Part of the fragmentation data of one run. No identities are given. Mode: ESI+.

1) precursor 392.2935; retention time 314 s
M/Z:
83.0861 149.0234 150.0267 155.0701 167.0338 173.0805 293.1859 310.2162 311.2194 392.2945
Height:
2 35 9 5 4 2 2 59 13 100

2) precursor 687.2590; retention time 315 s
M/Z:
83.0506 89.0612 103.0770 111.0445 127.0769 129.0566 149.0730 155.0724 156.0758 173.0809 193.0996 217.1107 219.0805 259.1127 261.1381 389.1876 433.2153 687.2620
Height:
4 4 3 10 3 3 3 34 3 15 2 12 3 3 3 3 3 100

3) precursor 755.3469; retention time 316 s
M/Z:
89.0612 103.0767 111.0444 129.0560 155.0703 156.0760 173.0809 174.0871 217.1069 218.1137 219.0799 261.1332 389.1840 433.2057 434.2131 649.3143 755.3456
Height:
1 1 2 1 12 1 4 1 5 1 1 2 1 3 1 1 100

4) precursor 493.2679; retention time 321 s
M/Z:
83.0506 89.0612 103.0770 111.0444 129.0563 155.0703 156.0759 173.0809 179.0026 217.1073 219.0762 271.0301 289.0417 377.0973 378.0912 389.1808 433.2072 477.2314
Height:
9 10 7 25 9 100 9 29 8 20 19 7 10 10 8 9 40 9

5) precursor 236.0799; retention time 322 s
M/Z:
83.0865 107.0872 111.0458 111.0818 119.0028 119.0869 124.0481 135.0805 155.0704 156.0758 163.0278 179.1091 181.0408 181.0637 193.1000 214.0685 214.0856 236.0806
Height:
4 9 7 4 4 4 6 11 59 6 32 8 11 5 15 4 21 100

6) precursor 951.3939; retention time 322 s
M/Z:
155.0724 543.2430 759.3414 777.3537 907.4020 908.4041 951.3941
Height:
1 1 1 1 2 1 100

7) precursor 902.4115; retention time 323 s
M/Z:
111.0444 129.0548 155.0703 156.0736 173.0809 217.1070 219.0763 220.0798 261.1331 263.1026 281.1129 325.1391 389.1805 433.2065 435.1751 605.2808 885.3857 886.3891
Height:
16 5 100 8 35 39 45 6 12 5 7 7 12 14 7 7 8 5

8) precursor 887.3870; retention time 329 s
M/Z:
155.0703 887.3879
Height:
1 100

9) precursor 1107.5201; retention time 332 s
M/Z:
86.8812 111.0452 123.8895 155.0723 156.0747 173.0829 211.0437 217.1098 389.1885 523.3306 778.9877 879.6027 1092.0135 1107.5189
Height:
1 1 1 9 1 2 1 3 1 1 1 1 1 100

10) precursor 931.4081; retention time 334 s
M/Z:
83.0502 89.0610 111.0457 123.0820 129.0564 133.0874 155.0702 156.0760 173.0808 174.0856 217.1103 218.1138 219.0774 220.0818 261.1375 389.1846 433.2124 931.4137
Height:
1 1 3 1 1 1 14 3 5 1 4 1 3 1 2 1 1 100

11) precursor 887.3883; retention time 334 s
M/Z:
155.0723 887.3877
Height:
1 100

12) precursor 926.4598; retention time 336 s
M/Z:
83.0497 111.0443 127.0754 129.0546 155.0702 156.0735 173.0808 199.0964 217.1069 261.1330 389.1802 433.2066 649.3063 865.4048 866.4066 909.4293
Height:
5 17 3 6 100 8 31 6 31 7 7 17 5 7 4 4

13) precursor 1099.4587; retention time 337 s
M/Z:
83.0501 111.0444 129.0556 155.0702 173.0811 217.1068 219.0764 261.1376 389.1815 433.2145 605.2883 649.3143 925.4366 1099.4576
Height:
1 7 2 42 12 13 15 2 5 4 2 3 2 100

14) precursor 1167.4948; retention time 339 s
M/Z:
91.9790 111.0451 126.8364 155.0723 156.0755 158.1992 175.1582 217.1105 219.0799 759.3513 822.7623 1167.4929
Height:
1 1 1 7 1 1 1 1 1 1 1 100

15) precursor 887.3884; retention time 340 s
M/Z:
155.0704 887.3878
Height:
1 100

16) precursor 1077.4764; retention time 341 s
M/Z:
111.0443 149.0710 155.0703 156.0735 173.0809 175.0503 175.0872 193.0972 213.1021 217.1070 219.0764 231.1128 259.1075 261.1335 303.1343 323.1133 365.1705 433.2063
Height:
21 32 100 7 29 7 8 25 10 39 35 7 38 8 8 10 23 16

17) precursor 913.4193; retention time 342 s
M/Z:
83.0497 111.0457 129.0564 155.0702 156.0740 173.0809 217.1070 218.1141 219.0764 220.0800 247.1077 261.1339 281.1182 325.1456 389.1812 417.2116 433.2064 633.3114
Height:
7 22 11 100 9 50 48 6 45 6 5 7 9 6 10 11 15 8

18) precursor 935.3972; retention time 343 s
M/Z:
83.0502 89.0609 103.0769 111.0456 129.0562 149.0723 155.0724 173.0811 217.1106 219.0784 261.1363 286.3140 344.9824 431.1483 438.3293 441.0235 891.4265 935.3991
Height:
1 1 2 2 1 1 13 4 3 1 1 1 1 1 1 1 1 100

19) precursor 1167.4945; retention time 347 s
M/Z:
155.0726 156.0757 217.1091 219.0797 473.2048 689.3083 993.4683 1123.5229 1167.4939
Height:
3 1 1 1 1 1 1 2 100

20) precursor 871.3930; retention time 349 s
M/Z:
155.0722 173.0810 871.3929
Height:
1 1 100

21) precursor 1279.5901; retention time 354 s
M/Z:
111.0450 155.0700 156.0741 173.0820 196.1211 198.9208 217.1095 243.8554 266.7371 278.8877 295.7928 383.8127 834.8420 1064.8846 1279.5935
Height:
2 21 2 4 2 2 3 2 2 2 2 2 2 3 100

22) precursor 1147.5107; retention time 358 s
M/Z:
83.0504 111.0457 155.0702 156.0760 173.0833 217.1076 218.1117 219.0799 262.1407 288.2119 389.1857 433.2119 491.8595 543.7718 544.0342 586.5035 1078.8514 1147.5135
Height:
4 6 40 6 10 10 1 5 1 1 2 3 1 1 1 1 2 100

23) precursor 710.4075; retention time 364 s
M/Z:
89.0613 103.0771 104.0804 111.0458 123.0823 133.0879 147.0494 147.1037 155.0726 173.0835 177.1150 217.1107 219.0802 237.0834 341.2166 342.2273 397.2117 398.2150
Height:
29 100 5 9 6 20 7 33 36 11 6 9 12 5 22 4 49 15

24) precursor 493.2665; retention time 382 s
M/Z:
103.0757 285.0092 349.1883 350.1913 393.1781 394.1812 493.2654
Height:
7 5 28 8 94 28 100

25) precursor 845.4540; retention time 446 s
M/Z:
87.0454 89.0612 95.0164 103.0757 104.0791 133.0859 147.0475 147.1015 155.0702 173.0835 217.1102 281.2472 845.4536
Height:
1 2 1 10 1 1 1 2 2 1 1 1 100

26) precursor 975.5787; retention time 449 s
M/Z:
89.0602 103.0757 147.1015 155.0700 665.4200 683.4332 684.4376 745.3896 746.4056 831.3475 831.4965 832.5000 833.5027 857.4765 858.4792 875.4871 876.4922 975.5778
Height:
2 10 2 6 3 10 4 3 2 2 45 23 4 4 2 12 6 100

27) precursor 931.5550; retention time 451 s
M/Z:
89.0602 103.0757 147.1015 155.0699 621.3967 639.4070 640.4104 701.3616 787.4708 788.4743 789.4771 813.4487 814.4525 831.4614 832.4642 931.5516
Height:
2 11 3 5 3 9 4 3 50 25 4 4 2 11 6 100

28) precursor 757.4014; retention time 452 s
M/Z:
89.0611 95.0163 103.0757 104.0803 133.0876 147.0470 147.1016 155.0701 757.4010
Height:
1 1 8 1 1 1 2 1 100

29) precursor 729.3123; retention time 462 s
M/Z:
87.0454 89.0611 95.0173 103.0757 104.0802 133.0858 147.0470 147.1035 155.0723 301.0591 302.0591 303.0623 304.0636 729.3137
Height:
1 2 1 11 1 1 1 2 1 2 2 3 1 100

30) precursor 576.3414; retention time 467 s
M/Z:
89.0602 103.0757 104.0789 115.0755 147.0472 147.1014 159.1015 181.0708 191.0730 207.0865 221.0839 239.0947 240.0954 251.1125 263.1120 576.3404
Height:
4 100 6 3 4 28 4 6 3 16 3 18 4 10 4 6

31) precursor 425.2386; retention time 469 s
M/Z:
103.0757 104.0803 147.0474 147.1015 163.0603 167.0553 181.0709 207.0866 225.0428 251.1171 384.1928
Height:
100 6 3 15 7 8 24 15 3 3 3

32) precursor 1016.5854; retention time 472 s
M/Z:
103.0757 104.0790 147.0472 147.1015 181.0710 207.0866 225.0427 251.1127 263.1131
Height:
100 5 6 29 7 11 8 7 3

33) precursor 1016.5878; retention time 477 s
M/Z:
89.0613 91.0590 103.0771 104.0804 147.0495 147.1038 181.0739 207.0902 225.0469 227.0258 251.1175 311.1040
Height:
4 3 100 4 6 28 5 6 12 3 5 6

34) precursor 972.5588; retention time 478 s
M/Z:
103.0757 104.0790 147.0471 147.1015 181.0710 207.0867 225.0427 251.1127
Height:
100 5 5 29 6 10 8 7

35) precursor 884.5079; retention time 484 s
M/Z:
103.0757 104.0791 147.0474 147.1015 181.0710 207.0866 225.0428 251.1126
Height:
100 5 3 30 7 10 7 7

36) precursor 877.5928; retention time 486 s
M/Z:
87.0445 89.0612 91.0587 95.0163 103.0757 104.0803 111.0456 117.0927 133.0877 147.0474 147.1015 155.0703 225.0460 344.9818 595.3320 596.3430 877.5847
Height:
1 4 1 1 27 2 1 1 2 2 6 1 1 1 2 1 100

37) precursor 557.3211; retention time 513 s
M/Z:
87.0445 89.0612 95.0163 103.0758 104.0791 115.0757 133.0859 147.0472 147.1015 167.0553 181.0710 191.0734 207.0867 225.0426 227.0222 299.0614 300.0618 311.2937
Height:
3 10 10 100 4 3 5 15 15 3 5 4 4 4 4 19 4 5

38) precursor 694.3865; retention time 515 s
M/Z:
89.0602 103.0757 104.0790 115.0756 147.0471 147.1015 159.1016 191.0732 207.0866 225.0427 226.0432 227.0219 237.0789 249.0791 251.1124 255.0896 281.1051 694.3860
Height:
4 100 5 4 10 31 4 4 5 23 4 3 11 3 5 5 4 7

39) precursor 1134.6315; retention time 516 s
M/Z:
89.0602 103.0757 104.0790 147.0471 147.1015 181.0709 207.0866 225.0425 237.0787 251.1124 299.0613
Height:
4 100 4 6 29 6 6 4 6 4 11

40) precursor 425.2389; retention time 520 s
M/Z:
103.0757 104.0791 147.0493 147.1035 163.0628 167.0554 181.0711 207.0899 225.0468 251.1134
Height:
100 5 3 13 6 11 20 14 4 4

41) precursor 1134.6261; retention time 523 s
M/Z:
87.0456 89.0612 95.0164 103.0758 104.0803 133.0863 147.0474 147.1016 167.0554 181.0715 207.0869 225.0466 237.0792 299.0616 300.0622 385.1161
Height:
3 5 3 100 5 3 5 24 4 5 4 5 4 17 4 4

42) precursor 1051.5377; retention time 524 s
M/Z:
87.0453 89.0611 95.0163 103.0757 104.0792 117.0925 133.0878 147.0471 147.1036 225.0467 1051.5327
Height:
1 2 2 23 2 1 1 2 5 1 100

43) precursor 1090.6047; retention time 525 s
M/Z:
87.0445 89.0612 95.0164 103.0757 104.0790 147.0471 147.1015 167.0554 181.0713 207.0868 225.0426 237.0830 299.0614 300.0620 385.1172
Height:
3 4 3 100 4 5 26 3 5 3 5 5 16 4 3

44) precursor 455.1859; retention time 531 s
M/Z:
87.0455 89.0612 95.0172 103.0758 147.0491 147.1018 223.0668 225.0463 227.0253 237.0792 299.0617 455.1886
Height:
1 1 1 11 1 1 1 1 1 3 2 100

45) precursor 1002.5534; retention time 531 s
M/Z:
89.0602 103.0757 104.0791 147.0473 147.1015 167.0553 181.0712 207.0867 225.0427 237.0791 299.0616
Height:
4 100 5 5 23 3 4 3 4 5 12

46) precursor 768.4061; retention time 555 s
M/Z:
89.0602 103.0757 104.0790 115.0755 147.0471 147.1015 149.0447 167.0554 191.0733 207.0866 225.0427 237.0789 251.1125 299.0613 300.0623 311.0973 768.4043
Height:
4 100 5 3 9 26 4 13 4 4 6 7 3 14 4 5 4

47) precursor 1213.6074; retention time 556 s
M/Z:
89.0605 95.0169 103.0757 104.0790 133.0870 147.0484 147.1015 148.1057 1213.6046
Height:
2 3 47 3 2 2 12 2 100

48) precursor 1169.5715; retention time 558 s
M/Z:
87.0453 89.0611 95.0173 103.0757 104.0802 133.0878 147.0491 147.1035 225.0466 255.2316 309.2833 1169.5778
Height:
1 3 2 36 3 2 2 8 1 4 1 100

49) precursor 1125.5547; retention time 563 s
M/Z:
89.0612 95.0165 103.0757 104.0803 117.0927 133.0877 147.0491 147.1035 225.0464 255.2321 309.2788 1125.5529
Height:
5 3 50 4 2 2 3 10 2 6 4 100

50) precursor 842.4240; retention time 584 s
M/Z:
87.0446 89.0602 91.0578 95.0163 103.0757 104.0790 115.0755 147.0472 147.1015 167.0555 191.0733 195.0504 225.0426 237.0790 239.0950 299.0615 311.0970 842.4223
Height:
3 4 4 3 100 5 3 9 26 6 4 3 4 6 13 10 3 3

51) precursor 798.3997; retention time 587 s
M/Z:
89.0603 91.0578 103.0758 104.0791 147.0473 147.1015 167.0554 181.0711 207.0868 225.0426 237.0789 239.0950 299.0616 311.1037
Height:
3 5 100 5 3 22 5 3 4 3 7 10 9 4

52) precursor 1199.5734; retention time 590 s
M/Z:
87.0454 89.0611 91.0586 103.0757 104.0803 147.0490 147.1016 299.0672 1199.5768
Height:
4 6 4 100 5 5 24 3 71

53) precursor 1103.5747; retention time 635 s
M/Z:
87.0457 89.0612 95.0173 103.0758 104.0792 133.0876 147.0491 147.1016 225.0432
Height:
4 8 4 100 7 3 4 18 5

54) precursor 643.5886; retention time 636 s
M/Z:
85.1025 89.0611 91.9261 95.0869 98.9857 103.0707 103.0769 133.0872 153.0051 155.0212 171.0139 172.0154 269.2499 281.2520 295.2666 305.7331 309.2840 391.3087
Height:
15 16 8 6 38 6 27 6 8 19 100 7 8 16 9 5 19 7

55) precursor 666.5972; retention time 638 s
M/Z:
103.0757 153.0033 155.0190 171.0139 172.0166 173.0135 391.3055 392.3075 407.3001 643.5870 644.5894
Height:
6 10 21 100 12 3 18 7 4 14 9

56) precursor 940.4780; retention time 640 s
M/Z:
87.0456 89.0612 91.0587 95.0165 103.0757 104.0802 133.0876 147.0472 147.1015 225.0429 299.0659 309.2779
Height:
3 10 4 6 100 6 5 7 20 5 4 7

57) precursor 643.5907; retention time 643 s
M/Z:
85.0769 85.1024 95.0171 98.9857 99.9310 103.0769 133.0874 147.1032 153.0045 155.0209 171.0138 172.0155 185.8045 277.1988 327.2328 391.3118 392.3118 395.1361
Height:
4 6 5 42 4 45 4 8 6 24 100 6 4 4 6 21 4 6

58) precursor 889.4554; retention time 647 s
M/Z:
89.0613 95.0171 103.0758 133.0874 147.1015 225.0467 275.1490 407.2299
Height:
7 7 100 3 15 6 3 5

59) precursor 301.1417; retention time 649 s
M/Z:
80.9491 85.0773 88.0767 90.9781 95.0618 107.9680 109.0774 110.0724 111.0925 114.1042 149.0838 151.0995 192.1271 217.1241 282.2822 284.2978 301.1411
Height:
9 4 7 23 4 6 4 9 4 5 8 5 6 5 7 7 100

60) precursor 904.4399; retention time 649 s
M/Z:
89.0608 90.9781 103.0758 147.1032 158.9662 226.9513 329.2462 860.7678 872.4469 872.8365 873.2554 887.6949 888.1093 890.2588 890.4543 890.6602 890.8480 891.2522
Height:
7 32 100 17 24 51 8 6 14 8 8 7 6 7 8 21 6 7

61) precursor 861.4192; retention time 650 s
M/Z:
90.9781 103.0758 147.1033 158.9642 216.9249 226.9517 249.9194 317.9012 362.9312 385.8942 453.8848 819.6190 845.9224 846.8247 849.6182 851.2682 851.4357 861.4301
Height:
62 100 15 44 7 69 18 29 7 7 18 7 8 8 8 14 18 78

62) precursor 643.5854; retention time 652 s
M/Z:
90.9780 103.0770 120.9672 153.0033 155.0210 171.0138 172.0167 255.2355 309.2833 391.3127 392.3150 523.4835 643.5865
Height:
8 9 4 11 21 100 11 6 6 13 5 5 14

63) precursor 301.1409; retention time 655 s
M/Z:
82.9461 85.0773 88.0774 91.9267 110.0729 136.0886 151.0993 151.9430 169.9540 193.8839 209.8803 211.8952 217.1235 238.8821 239.8912 269.8974 287.9111 297.8979
Height:
13 11 13 14 16 14 14 57 15 11 56 16 35 33 91 98 13 100

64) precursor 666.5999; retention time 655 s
M/Z:
103.0770 153.0034 155.0189 171.0139 172.0166 391.3056 392.3075 407.3023 643.5873 644.5885
Height:
3 10 22 100 11 18 6 3 13 9

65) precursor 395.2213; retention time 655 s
M/Z:
116.9736 116.9857 145.0168 158.9962 173.0111 174.9926 177.0082 189.0055 191.0038 203.0240 330.8251 331.1774 332.8193 333.1784 349.1880 350.1952 351.1903 367.2054
Height:
30 13 12 20 58 50 31 71 26 28 29 83 23 29 100 13 28 36

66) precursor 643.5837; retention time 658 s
M/Z:
103.0763 153.0050 155.0189 171.0139 172.0164 389.2966 391.3057 392.3108 643.5893
Height:
5 6 23 100 11 3 17 4 18

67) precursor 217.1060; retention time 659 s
M/Z:
83.0505 89.0613 101.0610 111.0457 117.9609 129.0547 135.9280 153.9368 155.0703 155.9768 156.0756 171.9496 172.9547 173.0808 174.0863 175.1005 199.0997 217.1093
Height:
9 8 7 42 3 20 11 44 67 10 7 7 7 63 3 3 9 100

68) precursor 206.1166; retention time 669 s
M/Z:
84.9603 102.9718 113.9640 115.9643 116.9732 120.9812 124.0886 125.9879 131.9745 133.9747 143.9968 148.0888 162.0072 165.1160 165.9933 184.0014
Height:
100 26 15 94 5 10 3 12 9 40 40 4 7 5 9 20

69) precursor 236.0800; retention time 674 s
M/Z:
84.9612 113.9652 115.9654 131.9763 155.0704 155.9768 163.0295 169.9333 183.9148 185.9300 201.9227 203.9384 213.9224 214.0888 214.9272 219.9334 228.9117 231.9368
Height:
14 8 4 8 17 8 8 11 21 5 31 20 100 7 8 14 3 18

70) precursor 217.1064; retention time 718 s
M/Z:
83.0506 89.0602 101.0612 111.0457 129.0546 155.0703 155.9766 156.0761 173.0809 174.0868 176.9353 193.9478 194.9435 195.9431 199.0991 212.9537 217.1059
Height:
6 7 6 32 13 51 6 6 44 6 5 7 100 9 5 10 68

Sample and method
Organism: Homo sapiens
Acquired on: Q Exactive
Study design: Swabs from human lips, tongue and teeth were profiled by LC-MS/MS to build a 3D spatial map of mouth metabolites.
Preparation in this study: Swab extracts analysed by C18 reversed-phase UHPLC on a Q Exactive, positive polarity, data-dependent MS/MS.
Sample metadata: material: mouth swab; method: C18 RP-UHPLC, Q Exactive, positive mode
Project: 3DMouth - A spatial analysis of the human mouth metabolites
